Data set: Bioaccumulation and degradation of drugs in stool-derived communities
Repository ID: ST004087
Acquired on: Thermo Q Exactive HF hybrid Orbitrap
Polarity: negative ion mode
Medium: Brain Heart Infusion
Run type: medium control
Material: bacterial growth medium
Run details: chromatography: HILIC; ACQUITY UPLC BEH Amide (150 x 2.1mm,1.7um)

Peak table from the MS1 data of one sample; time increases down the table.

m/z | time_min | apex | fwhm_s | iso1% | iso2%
139.006 | 1.95 | 1.0e5 | 3 | - | -
142.065 | 1.95 | 9.6e4 | 2 | - | -
101.024 | 1.96 | 7.9e5 | 7 | - | -
187.024 | 1.96 | 3.1e5 | 5 | - | -
159.102 | 1.96 | 2.0e5 | 2 | - | -
348.203 | 1.96 | 1.8e5 | 2 | - | -
593.272 | 1.96 | 1.6e5 | 4 | - | -
427.198 | 1.96 | 1.6e5 | 3 | - | -
487.205 | 1.96 | 1.3e5 | 2 | - | -
729.362 | 1.96 | 1.0e5 | 2 | - | -
214.094 | 1.96 | 9.2e4 | 2 | - | -
387.166 | 1.97 | 1.3e6 | 3 | 17 | -
382.170 | 1.97 | 4.3e5 | 2 | 26 | -
285.161 | 1.97 | 2.4e5 | 2 | - | -
119.034 | 1.97 | 4.2e5 | 8 | - | -
229.119 | 1.97 | 3.5e5 | 3 | - | -
509.224 | 1.97 | 2.7e5 | 3 | - | -
221.067 | 1.97 | 1.3e5 | 3 | - | -
320.085 | 1.97 | 1.2e5 | 2 | - | -
645.314 | 1.97 | 1.1e5 | 2 | - | -
132.867 | 1.98 | 3.1e5 | 4 | - | -
257.089 | 1.98 | 2.2e5 | 3 | - | -
345.131 | 1.98 | 1.8e5 | 2 | - | -
303.095 | 1.98 | 1.7e5 | 2 | - | -
371.082 | 1.98 | 1.5e5 | 2 | - | -
333.106 | 1.98 | 1.1e5 | 2 | - | -
335.060 | 1.98 | 1.1e5 | 3 | - | -
339.109 | 1.98 | 1.1e5 | 4 | - | -
201.035 | 1.98 | 9.9e4 | 2 | - | -
296.100 | 1.99 | 1.3e6 | 3 | 9 | -
317.124 | 1.99 | 4.7e5 | 3 | 15 | -
87.008 | 1.99 | 4.0e5 | 15 | - | -
277.054 | 1.99 | 3.4e5 | 3 | - | -
199.038 | 1.99 | 3.3e5 | 2 | - | -
239.077 | 1.99 | 3.3e5 | 2 | - | -
342.106 | 1.99 | 2.2e5 | 2 | - | -
187.861 | 1.99 | 2.1e5 | 3 | - | -
269.088 | 1.99 | 1.9e5 | 4 | - | -
337.093 | 1.99 | 1.9e5 | 7 | - | -
453.177 | 1.99 | 1.6e5 | 2 | - | -
359.096 | 1.99 | 1.5e5 | 2 | - | -
332.077 | 1.99 | 1.5e5 | 2 | - | -
189.858 | 1.99 | 1.5e5 | 3 | - | -
547.167 | 1.99 | 1.3e5 | 4 | - | -
124.040 | 1.99 | 1.1e5 | 3 | - | -
372.116 | 1.99 | 1.0e5 | 2 | - | -
136.862 | 1.99 | 1.0e5 | 4 | - | -
225.062 | 2.00 | 1.5e6 | 7 | 8 | -
61.987 | 2.00 | 1.2e6 | 4 | - | -
94.980 | 2.00 | 1.2e6 | 1 | - | -
160.841 | 2.00 | 4.1e5 | 3 | - | -
71.013 | 2.00 | 4.1e5 | 8 | - | -
162.838 | 2.00 | 4.1e5 | 3 | - | -
313.114 | 2.00 | 3.0e5 | 5 | - | -
275.059 | 2.00 | 2.7e5 | 8 | - | -
134.864 | 2.00 | 2.1e5 | 5 | - | -
188.092 | 2.00 | 1.5e5 | 6 | - | -
429.214 | 2.00 | 1.4e5 | 3 | - | -
101.004 | 2.00 | 1.3e5 | 11 | - | -
173.056 | 2.00 | 1.0e5 | 5 | - | -
271.146 | 2.00 | 5.1e5 | 2 | - | -
144.041 | 2.00 | 3.8e5 | 2 | - | -
170.057 | 2.00 | 3.5e5 | 3 | - | -
143.034 | 2.00 | 3.5e5 | 9 | - | -
278.981 | 2.00 | 3.3e5 | 7 | - | -
290.088 | 2.00 | 2.9e5 | 2 | - | -
198.077 | 2.00 | 1.9e5 | 2 | - | -
149.045 | 2.00 | 1.9e5 | 9 | - | -
145.025 | 2.00 | 1.8e5 | 2 | - | -
263.058 | 2.00 | 1.8e5 | 7 | - | -
224.018 | 2.00 | 1.8e5 | 2 | - | -
218.105 | 2.00 | 1.7e5 | 2 | - | -
205.052 | 2.00 | 1.4e5 | 8 | - | -
385.151 | 2.00 | 1.2e5 | 6 | - | -
313.093 | 2.00 | 1.1e5 | 2 | - | -
246.081 | 2.00 | 1.1e5 | 3 | - | -
213.088 | 2.00 | 9.2e4 | 3 | - | -
325.055 | 2.00 | 9.2e4 | 8 | - | -
216.033 | 2.01 | 7.1e5 | 2 | - | -
275.045 | 2.01 | 3.4e5 | 2 | - | -
212.029 | 2.01 | 2.9e5 | 2 | - | -
270.045 | 2.01 | 2.1e5 | 2 | - | -
188.949 | 2.01 | 1.3e5 | 7 | - | -
96.976 | 2.01 | 1.0e5 | 2 | - | -
489.271 | 2.01 | 9.9e4 | 3 | - | -
325.089 | 2.01 | 9.4e4 | 2 | - | -
277.025 | 2.02 | 1.3e6 | 2 | 8 | -
445.148 | 2.02 | 2.8e5 | 2 | 25 | -
429.177 | 2.02 | 1.0e5 | 2 | - | -
163.061 | 2.02 | 1.2e6 | 5 | 6 | -
244.033 | 2.02 | 9.4e5 | 2 | - | -
326.967 | 2.02 | 7.9e5 | 3 | - | -
182.033 | 2.02 | 7.7e5 | 2 | - | -
128.046 | 2.02 | 5.0e5 | 2 | - | -
361.101 | 2.02 | 4.8e5 | 2 | - | -
343.090 | 2.02 | 2.5e5 | 2 | - | -
385.063 | 2.02 | 2.4e5 | 2 | - | -
138.030 | 2.02 | 2.3e5 | 2 | - | -
491.230 | 2.02 | 2.3e5 | 2 | 22 | -
90.770 | 2.02 | 2.2e5 | 2 | - | -
